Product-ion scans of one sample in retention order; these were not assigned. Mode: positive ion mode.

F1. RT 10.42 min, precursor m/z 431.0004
# mz,I(rel) [%]
90.9852,8
141.1657,6
158.9612,18
226.9496,100
227.0491,6
227.9580,7
276.1440,7
311.2954,12
312.3022,8
318.8777,7
328.2245,7
354.8912,7
362.9249,6
367.1019,8
386.4033,9
398.2382,8
404.7889,8
415.2596,12
427.3079,6
428.2790,5
428.3491,6
428.3903,8
429.2433,5
429.3217,19
429.3670,6

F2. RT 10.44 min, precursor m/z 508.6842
# mz,I(rel) [%]
133.0839,61
157.0807,57
177.1163,52
215.0866,59
226.9604,63
243.1157,49
252.8697,46
276.1544,65
284.3318,77
304.9720,49
306.8981,100
354.9294,57
371.1587,48
415.0219,48
437.2364,47
438.2429,56
440.1420,62
441.3038,51
450.7963,46
471.1093,35
478.2439,51
489.7819,43
506.2474,56
506.3345,59
506.5665,33
506.8475,47
507.0760,51

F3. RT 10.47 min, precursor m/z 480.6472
# mz,I(rel) [%]
120.0620,39
158.9621,41
177.1194,54
185.0473,35
218.9063,49
239.1706,39
242.2825,50
242.9520,44
256.2991,52
309.2058,38
314.1483,38
330.8050,41
364.7703,41
367.2027,54
395.0580,34
431.2882,62
440.2851,39
440.4396,36
441.2964,48
442.3051,100
477.2902,54
477.4753,38
478.2919,41

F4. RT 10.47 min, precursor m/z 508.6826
# mz,I(rel) [%]
90.9818,78
95.0811,76
226.9527,82
243.1288,91
244.7853,69
252.8925,85
275.9667,84
283.1661,73
302.1059,100
305.9918,67
324.8211,87
339.2104,67
358.2744,67
371.1661,76
372.1724,73
373.1564,85
374.0018,78
421.2331,75
438.2319,69
447.9250,84
449.7926,100
470.1297,75
496.2611,69
504.4372,76
505.7698,69
506.2870,78
506.5714,76
506.8085,82

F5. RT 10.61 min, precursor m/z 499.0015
# mz,I(rel) [%]
132.9876,5
158.9618,15
161.9688,6
172.1130,6
184.8891,6
203.0643,6
209.7826,6
226.9516,100
228.9516,6
265.9670,6
287.0192,6
294.9330,10
297.0154,6
362.9235,28
362.9631,6
388.8491,6
388.8961,6
403.2424,6
430.9104,12
434.2182,6
434.9192,6
441.3094,6
452.4936,7
455.1205,13
456.3226,6
456.8413,6
497.2307,10
497.3134,6

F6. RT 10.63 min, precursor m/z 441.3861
# mz,I(rel) [%]
201.0397,50
209.0341,46
273.1051,55
306.8987,62
315.1517,100
371.1666,85
377.1983,43
377.2369,48
414.1152,62
430.9078,42
433.7542,60
435.9492,58
438.2465,87
439.2329,54
439.2843,52

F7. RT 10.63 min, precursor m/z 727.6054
# mz,I(rel) [%]
158.9657,34
184.8847,37
216.9264,49
226.9490,100
252.8764,45
305.2506,44
308.1673,29
318.8738,28
320.8690,46
321.8512,37
350.9378,36
389.8583,38
430.9202,38
441.3124,36
446.8052,30
524.8307,30
593.4434,45
597.6971,31
650.3229,38
686.4316,32
687.4172,33
710.9717,31
724.1368,50
725.1454,70
725.4135,44
725.4725,66
725.5992,29
725.9155,39

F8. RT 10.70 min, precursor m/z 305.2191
# mz,I(rel) [%]
156.0478,61
163.0674,88
196.0548,63
206.9823,100
216.8943,59
231.0915,61
238.9152,88
279.0825,68
302.1351,90
303.1144,59
303.1399,85
303.1811,73

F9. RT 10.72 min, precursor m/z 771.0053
# mz,I(rel) [%]
135.1167,11
158.9636,30
216.9209,17
226.9513,100
227.9548,10
267.0884,11
294.9349,17
323.9255,10
325.0833,12
362.9296,26
363.9313,13
430.9135,20
431.9300,13
432.9201,10
433.0301,11
441.2881,11
442.3254,11
447.2477,10
498.9038,35
500.9200,10
564.8168,10
566.8890,33
605.8987,10
619.4722,10
634.8812,25
638.8214,10
701.3788,16
767.5489,11

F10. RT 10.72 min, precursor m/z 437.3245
# mz,I(rel) [%]
73.9725,68
103.0734,61
184.8912,39
185.8848,76
186.0856,58
203.9025,56
300.9763,91
302.1788,77
304.9939,82
315.1608,70
320.8631,55
337.2054,64
351.1584,62
360.1982,67
371.1582,53
372.1545,52
389.2111,64
390.2049,97
390.8025,76
391.1999,68
406.7110,91
429.8931,64
434.2980,65
435.2109,58
435.2695,44
435.3171,100
435.4557,67
437.3221,59

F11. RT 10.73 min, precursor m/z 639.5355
# mz,I(rel) [%]
107.9684,43
198.9493,42
210.0887,40
226.9509,100
227.9567,40
243.1279,54
245.8358,37
264.9076,42
268.9321,36
278.2823,37
283.2656,96
311.2950,54
373.1753,42
392.8822,35
399.1702,39
401.9379,73
430.9086,70
432.9215,43
433.9622,35
441.3216,50
482.5107,42
569.3081,59
591.2894,38
599.3972,39
603.6624,36
623.5150,36
637.3890,60
637.4894,49

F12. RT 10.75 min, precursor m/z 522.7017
# mz,I(rel) [%]
184.8882,74
193.0574,37
226.9520,51
230.9100,37
240.2765,51
270.2827,35
270.3117,60
272.3262,44
283.2531,38
320.8670,96
323.1556,38
330.8410,36
352.2212,39
361.1726,42
386.9801,37
393.2012,35
434.4965,35
441.2891,39
455.3202,35
487.2508,38
503.3069,60
504.3011,37
504.4236,42
518.4991,47
519.1699,43
519.3307,42
520.5807,100
520.8124,45

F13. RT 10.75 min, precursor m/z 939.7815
# mz,I(rel) [%]
158.9645,20
161.0208,18
226.9537,76
265.9808,18
320.8669,20
352.8153,27
362.9303,30
371.0560,19
392.0341,17
405.9243,18
415.1850,19
421.8281,23
430.9054,30
434.1731,18
446.8937,19
502.8785,22
522.5993,100
523.6020,37
545.8869,19
566.9175,17
634.8864,18
661.3859,17
714.8184,17
735.8460,18
770.9008,17
838.8291,23
936.6530,23
937.5863,19

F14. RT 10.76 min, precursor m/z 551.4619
# mz,I(rel) [%]
132.9924,33
158.9620,33
170.0934,39
175.0966,38
186.0853,32
226.9481,35
230.8919,35
242.9798,38
298.3494,39
331.1777,34
333.9463,64
349.0023,33
361.1083,39
419.3063,35
441.2875,69
442.3164,53
461.0662,37
465.2390,100
481.2690,58
482.2715,64
483.2141,36
483.2753,77
499.2485,35
503.2544,38
529.9933,42
541.0673,35
545.6964,33
546.1798,37

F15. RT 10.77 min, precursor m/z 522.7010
# mz,I(rel) [%]
133.0856,27
177.1152,21
184.8866,45
185.0012,22
185.8845,23
187.0338,22
200.9495,28
224.0468,21
242.9177,21
249.9267,23
298.3478,23
325.2514,29
330.8446,26
383.7030,26
388.8547,100
431.3128,23
442.3253,22
455.2865,24
456.8502,25
458.9366,24
473.3881,26
478.3260,34
483.2577,27
490.2949,27
519.3030,30
519.4238,25
520.3295,26
520.5956,40

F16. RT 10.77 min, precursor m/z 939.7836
# mz,I(rel) [%]
158.9670,18
207.1226,16
216.1184,15
226.9483,82
265.9656,27
270.9684,20
337.8483,20
417.9872,16
434.8864,19
453.3102,16
460.7927,15
464.8164,17
472.9077,19
497.8801,15
498.9096,19
521.5901,15
522.5953,100
523.6237,29
524.6045,19
566.8891,33
584.7892,15
634.8723,22
635.8969,16
673.9203,17
703.8698,16
770.8509,23
875.6694,17
875.8520,19

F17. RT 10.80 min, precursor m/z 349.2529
# mz,I(rel) [%]
173.0909,41
208.8961,48
218.1768,32
347.1214,100
347.1632,46
347.2068,23

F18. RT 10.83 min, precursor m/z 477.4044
# mz,I(rel) [%]
137.0105,41
167.1815,34
172.1185,50
185.8901,35
243.9518,35
271.9785,38
289.1830,40
337.1504,43
357.1531,44
415.1529,32
441.2852,89
460.3192,34
465.8642,42
474.1075,37
474.3028,32
475.1392,33
475.2563,88
475.3146,100
475.4602,52
475.7974,45

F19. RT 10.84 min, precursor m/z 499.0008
# mz,I(rel) [%]
134.0181,7
158.9635,28
184.8961,6
226.9521,100
227.9539,7
231.0950,6
237.8835,7
243.9428,6
261.1355,8
293.9860,7
320.8712,6
337.8052,7
362.9286,6
363.9392,6
379.9248,6
388.8563,8
389.8241,6
430.9157,12
437.2351,7
441.3062,9
442.3116,11
456.1244,8
456.2902,8
456.3284,6
495.5670,9
496.3221,9
496.5757,9
497.2856,9

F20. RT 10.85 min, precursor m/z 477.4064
# mz,I(rel) [%]
166.0901,31
167.0248,38
201.1079,33
220.9931,36
222.9144,34
238.2795,37
254.9412,37
256.2901,62
272.9412,31
296.0228,30
303.0583,32
304.1053,29
307.8922,35
371.3175,36
429.2708,37
441.2593,43
441.2965,100
442.2546,40
446.2935,37
459.2848,33
460.2814,34
474.0984,31
474.4691,33
474.8148,38
475.1095,36
475.2885,35
475.3497,42
475.7994,76

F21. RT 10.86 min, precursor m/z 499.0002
# mz,I(rel) [%]
90.9782,8
158.9630,30
163.0347,9
175.0146,21
219.0274,9
226.9538,100
226.9995,7
227.9536,14
284.0143,8
294.9361,18
297.0164,8
297.9327,7
320.8647,13
333.1366,7
335.0752,7
362.9322,8
362.9756,6
364.9229,12
389.2310,7
430.9134,8
431.9193,6
441.3063,9
452.4854,7
455.3210,14
457.1312,6
458.9760,6
463.2839,8
496.5645,14

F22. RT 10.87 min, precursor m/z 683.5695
# mz,I(rel) [%]
106.9516,32
158.9724,30
226.9530,100
226.9806,49
232.9772,32
243.1261,41
261.1065,30
265.9748,28
270.3176,40
311.2917,30
320.8640,29
343.2282,30
346.8022,28
362.9339,33
376.3727,34
389.2349,29
393.2059,35
414.8900,33
426.2007,36
429.0852,32
430.9053,33
513.2668,33
544.9395,28
582.8337,30
598.9836,32
613.3373,30
663.4357,30
681.5209,29

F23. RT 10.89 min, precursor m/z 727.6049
# mz,I(rel) [%]
101.0931,37
135.0010,35
149.0225,39
226.9511,64
241.0948,38
243.9332,39
252.8809,37
305.1642,39
309.1011,43
318.8744,40
319.9590,36
346.1907,39
371.9731,35
383.2087,43
463.8994,39
522.1443,44
522.8038,38
524.8630,40
603.3544,37
634.8958,62
659.4742,39
661.7939,47
662.5590,39
685.4342,50
686.4400,100
695.9377,36
725.4394,63
725.4536,59

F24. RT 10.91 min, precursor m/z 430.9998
# mz,I(rel) [%]
149.0216,10
158.9633,19
159.9664,6
164.9916,7
165.0938,7
226.8794,6
226.9507,100
227.9550,12
227.9777,5
259.1263,6
294.9442,11
296.9304,5
311.2914,11
313.0562,6
361.1919,8
362.9232,6
371.2404,5
387.2625,5
388.3590,11
391.1054,7
399.2098,7
425.9210,6
429.2496,12
429.2848,9
429.3246,14

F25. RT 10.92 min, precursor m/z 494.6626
# mz,I(rel) [%]
108.0821,15
111.0040,18
135.1027,14
158.9621,25
172.1107,15
173.8589,14
218.0800,17
226.9514,85
228.9551,15
232.1304,16
252.8737,15
261.1159,14
270.3142,18
285.9354,14
288.9580,15
294.9436,14
344.8629,21
357.1419,15
362.9237,38
365.1203,18
374.2176,16
437.2345,17
455.3113,100
456.3206,44
463.7794,17
491.3193,18
492.3159,17
492.4724,14

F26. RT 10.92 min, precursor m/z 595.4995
# mz,I(rel) [%]
129.9898,37
135.1143,47
158.9603,100
174.0767,49
189.0915,52
200.1072,40
226.9594,39
254.2837,42
258.8253,42
262.8873,41
271.1499,36
283.2682,40
362.9227,37
388.8422,37
394.8961,47
413.2821,40
459.8967,37
460.9299,56
462.8671,36
513.2302,36
525.2900,96
525.3410,36
531.3737,43
562.3710,46
589.3941,41
592.6060,37
593.3503,83
593.4065,37

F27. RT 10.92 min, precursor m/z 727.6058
# mz,I(rel) [%]
158.9666,57
184.8985,30
195.0950,32
226.9547,28
250.8811,30
253.8841,28
262.9067,31
270.9861,35
288.1603,28
292.2312,30
310.1550,28
311.1909,30
455.3125,28
463.2268,32
508.1581,28
524.8336,58
524.9306,30
534.4190,35
592.8270,39
657.3604,40
662.8612,34
685.4310,100
685.5102,29
685.5519,29
686.4435,72
724.4719,34
725.4335,30
725.4878,40

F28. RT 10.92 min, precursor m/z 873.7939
# mz,I(rel) [%]
108.0883,9
158.9607,20
226.9514,41
231.1021,10
265.9614,13
277.1031,16
300.9762,9
305.1003,9
323.1065,9
336.9021,10
362.9236,16
404.9072,9
430.9145,18
441.2987,97
442.3009,29
442.3504,10
443.3023,14
455.3136,100
455.8264,10
456.3147,25
457.3282,11
498.9023,18
566.8802,12
600.1328,10
702.8660,11
811.5945,10
815.5534,10
871.5737,11

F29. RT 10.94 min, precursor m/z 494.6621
# mz,I(rel) [%]
175.9534,14
201.0849,14
203.1670,10
215.7880,13
226.2592,10
226.9531,100
245.1091,12
253.9567,11
270.3193,15
297.1736,15
312.2924,10
349.2217,16
362.9270,28
369.1497,12
395.7186,13
404.0904,13
410.1447,11
410.1890,13
424.9233,10
430.9136,11
455.1333,12
455.3139,51
456.3150,35
457.1073,16
467.7769,11
469.8061,10
491.7721,12
492.2997,24

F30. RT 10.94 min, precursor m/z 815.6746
# mz,I(rel) [%]
158.9627,58
159.9671,50
195.0948,56
200.9580,70
207.9597,53
216.9207,58
217.1053,59
226.9530,100
227.9534,83
239.9651,63
242.9395,50
249.9142,55
292.9253,53
342.9180,51
362.9237,96
379.9136,56
399.2214,51
404.9251,70
431.3088,56
437.1592,64
442.2830,63
455.3187,85
466.8350,58
480.3142,56
678.9714,51
730.3777,59
811.7114,58
813.0512,64

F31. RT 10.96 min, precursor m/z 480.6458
# mz,I(rel) [%]
121.0671,27
135.0079,20
141.1688,19
149.0219,17
209.0372,14
211.1715,17
213.0813,14
228.2721,14
229.2382,14
233.1440,15
261.1287,13
265.9740,13
289.1779,15
294.9450,14
307.1939,14
395.1530,14
423.2231,14
433.3297,18
436.8975,16
437.0223,16
441.2967,100
442.3006,72
447.2770,14
477.1625,14
477.2711,15
477.3016,14
478.2628,21
478.7851,15

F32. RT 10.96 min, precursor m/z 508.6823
# mz,I(rel) [%]
129.9853,17
141.0482,18
145.0894,17
158.9596,19
226.9520,15
232.1303,20
254.2868,16
260.1810,13
269.2551,17
271.1587,16
306.8836,24
308.8947,14
315.7445,17
374.8798,18
380.9372,17
394.8689,17
395.9366,16
422.2290,14
434.2522,16
438.2252,31
441.2978,100
442.8693,15
476.7757,15
477.8364,14
483.2669,15
505.3092,14
506.5598,25
508.6784,15

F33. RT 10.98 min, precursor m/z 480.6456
# mz,I(rel) [%]
127.1473,9
141.1644,8
165.0839,8
209.0348,9
226.9518,22
228.2697,8
239.1097,14
240.2742,8
242.2770,8
266.1110,8
270.3146,9
294.8636,9
342.1310,9
342.9153,9
351.1888,10
371.1607,10
395.4863,8
420.0536,8
433.9671,8
435.3319,11
441.2963,100
441.3725,11
442.3025,20
474.9054,7
477.0897,8
477.3036,13
478.3194,6
478.7993,14

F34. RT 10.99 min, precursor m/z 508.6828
# mz,I(rel) [%]
158.9739,40
175.1288,22
184.8881,23
188.0999,27
203.1477,23
226.9543,71
257.0809,25
302.9858,23
315.1535,25
323.1494,35
371.1621,37
383.2133,22
423.1218,23
425.1461,21
437.2343,43
438.2563,21
441.3048,100
442.3011,61
442.8620,23
444.9623,25
460.2135,21
465.2041,24
475.3059,26
489.7987,22
505.3148,21
505.3864,24
505.4848,21
506.8009,25

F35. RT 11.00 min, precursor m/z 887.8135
# mz,I(rel) [%]
158.9652,7
174.9445,7
187.0616,8
226.9520,24
243.0302,7
300.9901,7
315.1798,9
316.1661,6
329.1829,9
330.1114,7
369.8279,7
443.7208,7
446.8951,7
454.5053,12
455.3114,100
455.4960,7
456.3160,41
457.3245,11
477.8245,6
500.9053,7
510.8044,8
566.8909,8
638.4504,7
647.6184,7
750.8483,6
771.8427,10
824.6462,8
885.6373,12

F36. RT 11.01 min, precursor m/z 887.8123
# mz,I(rel) [%]
158.9649,11
176.0278,6
226.9517,12
228.9013,7
263.8920,7
273.0760,6
279.9781,7
286.1781,7
353.9384,7
357.2703,6
401.9384,7
430.9204,12
453.8114,8
455.3147,100
456.3161,43
458.2753,6
471.2840,7
480.5596,9
569.8696,6
583.8738,7
624.7585,7
624.8580,7
641.8483,6
703.5179,6
721.0634,7
775.5358,10
776.5648,6
885.6539,7

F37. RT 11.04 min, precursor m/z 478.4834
# mz,I(rel) [%]
94.0170,29
127.1448,26
141.1687,32
184.8904,36
209.1235,33
226.9560,49
243.9331,28
256.3035,28
276.2214,31
295.1842,24
309.1919,29
345.0845,28
371.1674,30
414.2007,25
433.3235,32
439.2963,25
441.2990,100
441.7603,39
442.2950,31
444.3887,18
459.2841,22
474.7749,39
475.3336,39
475.4384,28
475.7813,35
476.7453,28
476.7931,27

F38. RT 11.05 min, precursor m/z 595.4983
# mz,I(rel) [%]
115.1274,46
122.0938,46
173.0700,42
184.8919,62
200.9524,45
220.1091,47
226.9510,94
294.9756,46
309.2828,45
310.3335,53
311.3017,48
321.1807,42
324.9467,44
347.1723,43
350.8635,65
375.9437,54
385.2014,55
388.8501,62
443.2419,48
493.5638,51
525.2844,100
526.2893,88
555.3934,51
556.9420,49
592.3926,96
593.1531,51
593.3339,46
595.4897,43

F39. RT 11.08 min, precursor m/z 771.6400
# mz,I(rel) [%]
135.0081,10
158.9617,17
226.9525,100
227.9444,10
230.1372,11
240.9623,10
241.0766,9
243.9460,9
304.9665,9
318.8748,12
340.2122,10
362.9286,33
381.3457,10
430.9183,37
431.9174,9
498.9005,54
566.8821,20
567.8975,17
609.1215,9
633.0867,11
634.8734,27
702.8691,14
712.9913,9
736.4849,10
740.2209,10
741.1902,11
769.4539,15
769.5308,10

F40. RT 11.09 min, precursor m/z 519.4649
# mz,I(rel) [%]
130.1580,22
150.1275,31
158.9574,22
164.9177,28
184.8881,25
207.1002,29
216.9212,24
223.9312,26
226.9505,44
244.9415,24
262.1011,25
267.3164,28
269.1707,24
270.3108,22
270.9724,22
286.8112,21
287.1348,24
330.8527,22
346.2912,23
389.2429,28
436.2330,22
455.3094,100
469.8158,22
490.8999,32
517.2208,39
517.3738,41
517.4335,44
517.5991,22

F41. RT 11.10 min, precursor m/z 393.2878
# mz,I(rel) [%]
149.0228,43
158.9675,50
161.1097,48
166.0851,57
167.0301,48
195.0704,42
204.0875,44
226.9517,100
259.8832,50
283.7598,43
307.1248,58
325.2632,47
326.1610,45
349.1744,50
353.0706,48
362.9229,49
391.1974,45
391.2596,42
391.7124,48
393.2925,28

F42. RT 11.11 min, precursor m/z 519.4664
# mz,I(rel) [%]
129.1453,66
130.1603,56
135.1053,63
149.0956,45
158.9590,63
216.9259,70
244.9510,46
248.9565,59
249.9087,53
251.2000,44
252.8742,64
254.1478,53
270.3093,79
321.8773,66
381.0895,46
430.9135,60
436.9775,48
441.2796,43
455.3116,41
477.3210,59
487.2875,45
489.3277,45
517.2028,48
517.3007,99
517.3725,100
519.4738,36

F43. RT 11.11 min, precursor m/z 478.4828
# mz,I(rel) [%]
129.9901,35
149.0179,62
185.8851,38
186.9365,38
217.0972,41
226.9462,34
259.0691,38
266.0947,57
268.1044,46
273.1880,54
308.2208,38
313.1942,34
314.0786,39
343.8260,37
405.1523,43
411.1216,53
433.3476,45
441.2993,100
444.1065,43
452.3928,37
462.2647,41
475.3065,52
475.3485,34
476.0949,36
476.7768,37

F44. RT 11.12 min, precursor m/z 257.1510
# mz,I(rel) [%]
129.9878,45
181.9642,70
193.0801,40
197.1072,45
203.1137,57
217.1529,51
223.0865,53
223.1348,59
228.2336,45
233.9077,54
236.0887,68
255.1130,66
255.1543,100
255.1942,51

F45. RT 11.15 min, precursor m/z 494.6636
# mz,I(rel) [%]
158.9677,16
176.0914,8
177.1068,11
188.1028,12
226.9531,81
242.2852,17
270.3176,21
294.9389,12
342.2969,8
342.8788,8
357.1280,8
362.9258,33
363.2152,9
409.1596,9
428.1715,9
437.2317,10
439.7149,11
441.2601,12
453.7965,10
455.2629,9
455.3087,100
456.3158,38
462.7743,8
489.8036,10
491.5272,11
492.3019,22
493.1605,9
494.6691,10

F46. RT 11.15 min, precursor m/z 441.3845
# mz,I(rel) [%]
122.0921,41
127.1497,58
172.1086,56
173.0811,73
216.2363,43
226.9534,36
233.1174,53
238.9039,42
243.1172,71
257.0652,45
276.1116,33
285.1360,52
315.1554,65
316.1735,55
371.1548,51
372.1593,48
399.2468,41
402.9568,45
414.4937,43
438.2398,100
438.4709,79
438.5068,77
439.2343,78
439.2773,79
439.3358,42
439.7775,49

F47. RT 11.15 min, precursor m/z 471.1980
# mz,I(rel) [%]
49.0442,35
116.0499,40
125.0605,35
129.9867,38
132.9906,37
144.0706,49
172.1177,34
204.0280,38
226.9532,69
227.2189,53
228.9739,42
237.1203,33
265.9672,91
268.9753,32
284.8572,52
286.0324,29
315.1730,33
328.2849,33
359.8820,38
386.0624,32
391.2797,43
405.9580,34
427.2661,34
468.5356,37
469.2667,86
469.3307,86
469.3817,100
469.5191,42

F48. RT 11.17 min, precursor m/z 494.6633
# mz,I(rel) [%]
113.1296,11
118.9638,12
158.9667,28
187.0590,16
226.9513,100
242.2887,22
243.2971,11
270.3136,19
286.9935,13
309.1963,11
340.1722,13
357.1401,12
362.9254,21
406.9647,12
411.1944,12
437.2522,12
454.7364,12
455.3123,97
456.3177,20
457.1242,16
457.3226,12
460.3502,12
490.6932,14
491.5318,23
492.0984,12
492.1607,13
492.2614,16
492.5391,17

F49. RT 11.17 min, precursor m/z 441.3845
# mz,I(rel) [%]
156.1329,56
158.9642,43
177.1120,50
256.7748,46
261.1326,50
268.9555,56
308.8989,65
315.1516,49
351.2001,47
368.1118,52
372.2234,44
372.9724,55
377.3505,57
438.2327,71
439.1557,45
439.2477,100
439.2913,49

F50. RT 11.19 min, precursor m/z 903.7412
# mz,I(rel) [%]
158.9648,17
226.9510,100
227.1468,10
270.9792,11
285.1963,12
294.9396,19
311.9314,10
320.8594,12
362.9267,16
430.9136,18
455.3263,11
468.3209,11
498.8945,33
532.3018,11
557.8174,10
566.8654,13
576.2625,15
588.3670,10
625.2515,14
634.8832,27
635.8640,10
691.2963,11
702.8687,20
770.8551,13
843.8127,10
900.7922,11
901.6482,10
901.7300,11

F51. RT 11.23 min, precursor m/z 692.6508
# mz,I(rel) [%]
135.0018,20
151.0951,23
158.9631,22
212.1078,21
217.0804,21
217.9432,22
226.9518,74
243.9377,21
340.3568,29
383.2420,22
388.8521,25
434.9599,30
462.5487,24
467.2638,24
469.9316,21
556.8570,25
558.8160,24
579.3787,21
580.3891,38
630.6187,23
657.3896,21
667.3397,22
689.4047,34
689.4983,100
690.4365,44
690.5312,24
690.6352,21
690.7922,38

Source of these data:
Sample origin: Cyanobacteria
Acquired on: maXis
Study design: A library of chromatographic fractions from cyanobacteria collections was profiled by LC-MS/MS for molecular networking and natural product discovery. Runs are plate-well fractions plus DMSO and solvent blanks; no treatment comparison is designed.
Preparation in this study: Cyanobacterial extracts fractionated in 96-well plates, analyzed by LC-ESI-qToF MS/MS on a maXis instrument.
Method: LC-ESI-qToF MS/MS, maXis
Title: Cyanobacteria
